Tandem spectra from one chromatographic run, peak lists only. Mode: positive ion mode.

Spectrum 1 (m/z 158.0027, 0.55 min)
Minor (≤ 10 %): [75.9357 78.9971 116.9614 134.9722]
Intermediate (10–50 %): [97.0076 106.9919]
Dominant (> 50 %): [125.0025]

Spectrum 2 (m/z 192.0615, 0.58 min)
Minor (≤ 10 %): [105.0031 110.0085 118.0348 151.0350]
Intermediate (10–50 %): [100.0242 146.0296]
Dominant (> 50 %): [128.0190]

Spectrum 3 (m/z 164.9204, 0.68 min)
Minor (≤ 10 %): [81.0695 82.0139 82.9452 83.0147 107.0851 118.0349 119.0854 123.0804 124.0414 137.0700 137.0956 142.0255 142.0522 147.0804 148.0870]
Intermediate (10–50 %): [100.0243 101.0251 119.0360]
Dominant (> 50 %): [164.9205]

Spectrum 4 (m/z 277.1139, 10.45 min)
Minor (≤ 10 %): [87.0444 179.1068 203.1064 221.1181 248.8000 259.1701 266.2108]
Intermediate (10–50 %): [235.1695]
Dominant (> 50 %): [277.1143]

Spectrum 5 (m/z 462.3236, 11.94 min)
Minor (≤ 10 %): [264.0885 306.1356 334.1748]
Intermediate (10–50 %): [251.0814 462.3235]
Dominant (> 50 %): [363.2066]

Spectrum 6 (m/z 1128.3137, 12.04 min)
Minor (≤ 10 %): [93.0367 268.9792 283.0310 295.1042 309.7567 313.1128 324.9878 378.7706 415.0352 418.9965 504.2372 1013.8174]
Intermediate (10–50 %): [114.0734 149.0450 221.0836 227.0224 281.0511 285.0090 344.9759 373.0811 429.0891]
Dominant (> 50 %): [91.0574 167.0553 225.0428 239.0950 299.0616 355.0701 359.0285]

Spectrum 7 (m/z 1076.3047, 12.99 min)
Minor (≤ 10 %): [92.0565 93.0541 223.0630 268.9781 303.0206 305.0160 359.0673 373.0863]
Intermediate (10–50 %): [114.0735 167.0555 225.0436 239.0959 285.0092 286.0114 287.0074 300.0621 301.0586 355.0694 356.0719 357.0678 358.0681 359.0289 360.0305 361.0265 362.0284 431.0863]
Dominant (> 50 %): [91.0574 299.0617]

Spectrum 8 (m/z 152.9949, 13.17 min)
Minor (≤ 10 %): [79.9966 97.0096 109.0198 111.0203 115.9641 118.9675 121.0233 133.9745 152.9950]
Intermediate (10–50 %): [88.0044 88.9524 98.0173 100.0136 101.0114 117.9595 129.9790 135.9701 140.9755]
Dominant (> 50 %): [89.0020 98.0073 111.9684 112.0179]

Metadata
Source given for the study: environmental samples
Instrument: Q Exactive
This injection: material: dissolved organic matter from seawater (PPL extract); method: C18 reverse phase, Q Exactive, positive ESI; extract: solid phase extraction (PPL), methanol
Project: Lab ETNP 2017 and 2018
